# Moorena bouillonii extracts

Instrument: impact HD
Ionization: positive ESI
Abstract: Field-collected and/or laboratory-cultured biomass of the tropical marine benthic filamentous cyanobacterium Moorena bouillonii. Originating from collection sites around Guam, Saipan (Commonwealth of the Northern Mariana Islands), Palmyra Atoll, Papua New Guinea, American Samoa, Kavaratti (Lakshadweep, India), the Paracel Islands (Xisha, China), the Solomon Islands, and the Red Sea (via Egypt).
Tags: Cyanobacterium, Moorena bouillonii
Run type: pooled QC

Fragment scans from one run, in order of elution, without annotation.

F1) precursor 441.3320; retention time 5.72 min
Minor [up to 10%]: 107.057	166.076	189.108	203.088 | Major [over 10%]: 81.037	95.056	109.074	121.074	123.090	135.093	137.108	149.074	149.108	165.069	177.070	191.087	205.105	231.122

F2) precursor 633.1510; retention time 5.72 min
Minor [up to 10%]: 223.047	225.041	227.025	284.995	286.001	286.994	299.050	300.051	355.060	356.064	358.063	359.018	360.019	361.021	373.088 | Major [over 10%]: 301.047	357.058	633.149

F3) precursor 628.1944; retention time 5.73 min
Minor [up to 10%]: 341.007	360.022 | Major [over 10%]: 149.023	223.048	224.048	225.028	266.985	281.038	284.997	285.999	299.050	300.054	355.061	356.064	357.060	359.020	371.093	625.038

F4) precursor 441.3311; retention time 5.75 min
Minor [up to 10%]: 95.056	123.090	166.074	187.094	203.088 | Major [over 10%]: 81.038	107.058	109.073	121.077	135.092	137.110	149.072	149.109	165.070	177.070	191.086	205.105	231.123

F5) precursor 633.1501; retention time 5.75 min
Minor [up to 10%]: 223.047	223.079	225.026	250.052	285.001	299.046	356.064	358.062	364.172	483.388	503.236	581.256	631.380	631.515 | Major [over 10%]: 301.052	355.058	357.060	633.150

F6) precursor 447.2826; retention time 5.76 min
Minor [up to 10%]: 205.029 | Major [over 10%]: 187.017	188.021	447.283

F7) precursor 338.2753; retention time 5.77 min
Minor [up to 10%]: 135.076	256.250	257.253	266.176	267.183	268.187 | Major [over 10%]: 134.072	338.275

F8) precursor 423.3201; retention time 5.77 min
Major [over 10%]: 81.038	93.039	95.056	107.057	109.073	121.075	123.092	135.093	137.108	149.110	163.126	165.070	166.072	167.050	203.089	205.104	280.124	351.211

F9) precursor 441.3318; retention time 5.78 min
Minor [up to 10%]: 137.070	137.108	149.071	150.113	166.072	173.108	177.072	191.090	202.080	328.220 | Major [over 10%]: 81.037	95.055	109.073	123.091	149.110	165.070	205.104	231.120

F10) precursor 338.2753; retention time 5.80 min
Minor [up to 10%]: 135.075	256.251	266.177	267.185 | Major [over 10%]: 134.072	338.275

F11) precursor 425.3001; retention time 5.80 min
Minor [up to 10%]: 93.040	135.092	137.107	151.052	165.032	181.067	205.068 | Major [over 10%]: 81.038	95.056	107.057	109.073	121.075	123.090	141.030	149.109	165.069	167.049	207.083

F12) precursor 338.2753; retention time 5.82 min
Minor [up to 10%]: 135.075	266.177	267.185 | Major [over 10%]: 134.072	338.275

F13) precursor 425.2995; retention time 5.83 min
Minor [up to 10%]: 93.039	151.052	165.033	191.051	193.067	215.090 | Major [over 10%]: 81.038	95.055	107.057	109.073	121.074	123.090	137.106	141.031	149.109	167.049	205.069	207.084

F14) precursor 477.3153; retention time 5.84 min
Minor [up to 10%]: 125.033	135.019	154.038	196.151	205.068	366.187	418.297	475.338 | Major [over 10%]: 153.031	171.044	365.186	417.290	477.313

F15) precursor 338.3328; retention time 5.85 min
Minor [up to 10%]: 81.038	83.054	95.055	97.035	97.071	100.047	107.057	111.053	114.064	121.074	135.075	135.091	149.109	303.293	338.332 | Major [over 10%]: 134.072	266.178	267.184

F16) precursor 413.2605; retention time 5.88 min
Minor [up to 10%]: 302.131	410.335	411.189 | Major [over 10%]: 170.983	188.996	301.130	411.335	413.260

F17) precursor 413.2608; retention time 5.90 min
Minor [up to 10%]: 109.072	119.060	123.014	133.077	189.999	302.131	410.332	411.334 | Major [over 10%]: 170.984	188.997	301.131	413.261

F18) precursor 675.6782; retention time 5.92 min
Minor [up to 10%]: 97.072	111.089	114.065	125.073	128.080	135.093	149.108	184.152	250.054	268.251	322.311 | Major [over 10%]: 303.294	321.306	338.332	339.335

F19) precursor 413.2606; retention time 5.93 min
Minor [up to 10%]: 109.073	119.060	130.132	295.141	411.339 | Major [over 10%]: 170.983	188.996	301.131	302.135	410.337	413.260

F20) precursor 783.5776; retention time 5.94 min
Minor [up to 10%]: 301.130	391.275	395.298 | Major [over 10%]: 393.291	394.293	413.260	414.263

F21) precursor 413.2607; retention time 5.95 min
Minor [up to 10%]: 78.987	123.013	133.075	134.072	151.051	411.193 | Major [over 10%]: 170.987	188.998	301.129	302.131	410.340	411.342	413.260

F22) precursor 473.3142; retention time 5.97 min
Minor [up to 10%]: 250.058	418.253	473.314 | Major [over 10%]: 249.054	305.119	306.122	361.185	362.190	413.260	417.249	470.432	471.434

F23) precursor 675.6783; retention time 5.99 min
Minor [up to 10%]: 95.053	97.071	111.089	114.065	139.088	142.100	149.109	156.116	177.145	268.249	304.299	340.337	673.493 | Major [over 10%]: 303.294	321.303	322.305	338.333	339.336

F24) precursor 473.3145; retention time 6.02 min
Minor [up to 10%]: 250.058	470.377 | Major [over 10%]: 199.151	249.054	305.120	306.125	361.185	362.189	417.256	470.432	471.433

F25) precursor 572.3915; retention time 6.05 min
Minor [up to 10%]: 115.085	116.025	173.134	202.104	205.065	230.104	288.109	348.138	513.362	570.594 | Major [over 10%]: 220.115	234.076	248.116	266.126	400.239	460.266	512.371	572.391

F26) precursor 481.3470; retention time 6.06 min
Minor [up to 10%]: 140.880	424.321	436.349	478.419	479.368	479.431 | Major [over 10%]: 423.318	481.347

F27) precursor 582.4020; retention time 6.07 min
Minor [up to 10%]: 111.053	267.108	291.139	319.104	558.012	579.321	579.388	579.469	579.581	580.592 | Major [over 10%]: 582.401

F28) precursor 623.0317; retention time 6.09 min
Minor [up to 10%]: 269.924	289.932	351.952	353.947	373.956	395.962	457.980	541.006 | Major [over 10%]: 331.945	393.964	413.972	415.968	455.983	475.991	477.985	540.004	558.015	623.031

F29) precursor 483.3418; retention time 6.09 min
Minor [up to 10%]: 81.039	121.076	179.047	367.349	374.220	425.328	480.371	481.281 | Major [over 10%]: 423.317	424.321	481.359	483.344

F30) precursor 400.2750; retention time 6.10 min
Minor [up to 10%]: 81.037	107.057	109.072	119.059	121.076	122.077	123.052	123.093	135.095	147.093	161.110	189.147	217.180	398.265 | Major [over 10%]: 149.109	400.276
